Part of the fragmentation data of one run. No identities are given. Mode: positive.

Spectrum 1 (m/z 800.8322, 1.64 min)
tall, > 30 % at m/z 280.097.
medium, 10–30 % at m/z 540.213 540.715.
short, ≤ 10 % at m/z 345.077 410.157 281.099 283.106 541.214 410.659 363.088.

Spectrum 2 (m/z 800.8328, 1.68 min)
tall, > 30 % at m/z 280.097.
medium, 10–30 % at m/z 540.212 540.712.
short, ≤ 10 % at m/z 345.075 410.153 410.656 283.105 281.100 541.213 363.086.

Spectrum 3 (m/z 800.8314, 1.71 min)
tall, > 30 % at m/z 280.097.
medium, 10–30 % at m/z 540.212 540.713 410.156.
short, ≤ 10 % at m/z 281.099 541.213 345.074 283.106 410.657.

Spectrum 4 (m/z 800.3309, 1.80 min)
tall, > 30 % at m/z 280.097.
medium, 10–30 % at m/z 540.213 540.713 410.154.
short, ≤ 10 % at m/z 345.075 281.099 541.211 363.086 410.655 605.190.

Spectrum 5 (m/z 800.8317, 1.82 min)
tall, > 30 % at m/z 280.096.
medium, 10–30 % at m/z 540.212 540.712 345.075.
short, ≤ 10 % at m/z 410.154 541.214 281.099 283.105 410.657 363.086 605.194 261.122.

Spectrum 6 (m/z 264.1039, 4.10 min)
tall, > 30 % at m/z 264.103.
medium, 10–30 % at m/z 219.091.
short, ≤ 10 % at m/z 169.056 199.062 160.051 245.128 91.053 120.081.

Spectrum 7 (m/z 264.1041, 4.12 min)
tall, > 30 % at m/z 264.104.
medium, 10–30 % at m/z 219.092.
short, ≤ 10 % at m/z 91.054 262.095 220.095 120.081 160.052 169.057 247.087 199.064.

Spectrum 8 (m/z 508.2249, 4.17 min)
tall, > 30 % at m/z 267.110 264.102.
short, ≤ 10 % at m/z 386.162 291.145 245.128 268.113 386.661 283.076.

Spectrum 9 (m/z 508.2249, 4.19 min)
tall, > 30 % at m/z 267.110 264.102.
short, ≤ 10 % at m/z 245.127 386.161 291.145 265.105 283.074 386.662 268.112.

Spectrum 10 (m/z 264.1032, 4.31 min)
tall, > 30 % at m/z 264.103.
medium, 10–30 % at m/z 199.062 219.092 160.053.
short, ≤ 10 % at m/z 70.065 118.040 91.054 169.058 120.081 142.040 245.128 154.074.

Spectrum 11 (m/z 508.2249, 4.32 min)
tall, > 30 % at m/z 267.110 264.102.
short, ≤ 10 % at m/z 386.162 245.128 291.145 265.103 268.115.

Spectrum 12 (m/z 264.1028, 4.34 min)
tall, > 30 % at m/z 264.102.
short, ≤ 10 % at m/z 118.040 91.054 199.062 120.080 70.065 136.050 160.052 190.058.

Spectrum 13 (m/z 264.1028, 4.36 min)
tall, > 30 % at m/z 264.102.
short, ≤ 10 % at m/z 118.040 199.064 120.048 169.055 91.054 245.128 120.081.

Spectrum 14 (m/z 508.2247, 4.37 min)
tall, > 30 % at m/z 267.110 264.102.
short, ≤ 10 % at m/z 245.128 386.161 268.114 291.143.

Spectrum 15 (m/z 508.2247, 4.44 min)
tall, > 30 % at m/z 267.110 264.102.
short, ≤ 10 % at m/z 291.144 386.162 265.106 245.128 268.112 283.073 386.664.

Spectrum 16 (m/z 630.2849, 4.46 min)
tall, > 30 % at m/z 264.102.
medium, 10–30 % at m/z 386.162 386.664.
short, ≤ 10 % at m/z 347.108 265.105 245.129.

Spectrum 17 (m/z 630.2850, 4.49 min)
tall, > 30 % at m/z 264.102.
medium, 10–30 % at m/z 386.162 386.664.
short, ≤ 10 % at m/z 265.104 347.108 245.128 508.223.

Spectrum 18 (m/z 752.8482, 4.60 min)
tall, > 30 % at m/z 264.102.
medium, 10–30 % at m/z 508.223 386.163.
short, ≤ 10 % at m/z 508.725 386.664 265.104 509.225.

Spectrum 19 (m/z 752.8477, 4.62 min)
tall, > 30 % at m/z 264.101.
medium, 10–30 % at m/z 508.222 386.162.
short, ≤ 10 % at m/z 508.724 386.663 265.104 509.224.

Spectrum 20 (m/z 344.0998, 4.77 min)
tall, > 30 % at m/z 344.098 139.084.
medium, 10–30 % at m/z 106.997 196.093.

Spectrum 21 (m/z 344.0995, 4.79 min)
tall, > 30 % at m/z 344.098.
medium, 10–30 % at m/z 139.084 335.093.
short, ≤ 10 % at m/z 106.998 195.061 261.004 117.102.

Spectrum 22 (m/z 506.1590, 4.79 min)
tall, > 30 % at m/z 344.098.
medium, 10–30 % at m/z 345.097 307.115 240.086 279.067 195.062 335.092.
short, ≤ 10 % at m/z 261.004 363.072 506.157 191.044 270.061 281.117 297.109 345.060 214.035 229.154 307.060.

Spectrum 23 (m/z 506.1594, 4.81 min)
tall, > 30 % at m/z 344.099.
medium, 10–30 % at m/z 345.097 307.115 335.094 279.067.
short, ≤ 10 % at m/z 240.087 345.062 261.003 195.062 506.159 229.156 270.063 217.094.

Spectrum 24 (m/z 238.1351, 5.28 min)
tall, > 30 % at m/z 238.134.
medium, 10–30 % at m/z 236.139.
short, ≤ 10 % at m/z 197.094 196.088 194.092 130.065.

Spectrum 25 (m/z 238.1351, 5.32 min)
tall, > 30 % at m/z 238.134.
short, ≤ 10 % at m/z 197.094 196.088.

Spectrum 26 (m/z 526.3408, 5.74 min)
tall, > 30 % at m/z 130.065 300.170.
medium, 10–30 % at m/z 301.174 131.068.
short, ≤ 10 % at m/z 227.175 86.097.

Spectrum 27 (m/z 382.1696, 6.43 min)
tall, > 30 % at m/z 382.168.
medium, 10–30 % at m/z 255.113 215.016 172.132 317.087 269.187.
short, ≤ 10 % at m/z 299.074 70.065 187.021 373.163.

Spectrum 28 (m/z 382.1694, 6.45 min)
tall, > 30 % at m/z 382.168.
medium, 10–30 % at m/z 255.114 187.022 215.016 317.085 299.073 149.074 205.031 261.127 172.133 269.185 211.144 70.065.
short, ≤ 10 % at m/z 169.994.

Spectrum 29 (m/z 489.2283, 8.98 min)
tall, > 30 % at m/z 105.070.
medium, 10–30 % at m/z 119.049 249.112.
short, ≤ 10 % at m/z 106.073 121.064 489.227.

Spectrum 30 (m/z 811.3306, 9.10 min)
tall, > 30 % at m/z 409.162 425.154.
medium, 10–30 % at m/z 410.165.
short, ≤ 10 % at m/z 426.157.

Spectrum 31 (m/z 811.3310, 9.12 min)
tall, > 30 % at m/z 409.161 425.155.
medium, 10–30 % at m/z 410.165.
short, ≤ 10 % at m/z 426.158 411.168.

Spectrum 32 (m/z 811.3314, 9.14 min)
tall, > 30 % at m/z 409.162 425.156.
medium, 10–30 % at m/z 410.165.
short, ≤ 10 % at m/z 426.160 234.064 422.147 411.167.

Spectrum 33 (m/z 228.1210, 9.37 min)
tall, > 30 % at m/z 217.113 208.108.
medium, 10–30 % at m/z 140.038 181.097.

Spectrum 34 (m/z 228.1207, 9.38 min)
tall, > 30 % at m/z 217.114 208.108.
medium, 10–30 % at m/z 192.090 158.048.

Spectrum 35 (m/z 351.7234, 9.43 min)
tall, > 30 % at m/z 351.721 217.113.
medium, 10–30 % at m/z 208.109 342.716.
short, ≤ 10 % at m/z 343.218.

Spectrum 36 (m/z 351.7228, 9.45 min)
tall, > 30 % at m/z 351.720 217.113.
medium, 10–30 % at m/z 342.716 208.108.
short, ≤ 10 % at m/z 330.150.

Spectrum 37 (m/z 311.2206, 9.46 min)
tall, > 30 % at m/z 311.219.
medium, 10–30 % at m/z 167.060.
short, ≤ 10 % at m/z 185.071 266.128 119.050 217.113.

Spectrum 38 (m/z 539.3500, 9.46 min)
tall, > 30 % at m/z 395.232 404.238 395.734.
medium, 10–30 % at m/z 404.740 396.235.
short, ≤ 10 % at m/z 405.242 327.185.

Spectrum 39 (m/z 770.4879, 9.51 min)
tall, > 30 % at m/z 398.242 376.260.
medium, 10–30 % at m/z 395.233 393.286 582.859 583.361 399.246 395.735 404.239 377.263.
short, ≤ 10 % at m/z 394.289 404.740 583.863 396.236.

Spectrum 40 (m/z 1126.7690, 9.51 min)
tall, > 30 % at m/z 376.260.
medium, 10–30 % at m/z 751.512 377.263 752.515.

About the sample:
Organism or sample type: Burkholderia
Acquired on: impact
Strain: Burkholderia cenocepacia J2315
Genotype: hmgA variant
Medium: LB
Extract: ethyl acetate
Data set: Burkholderia trimethoprim LB
Accession: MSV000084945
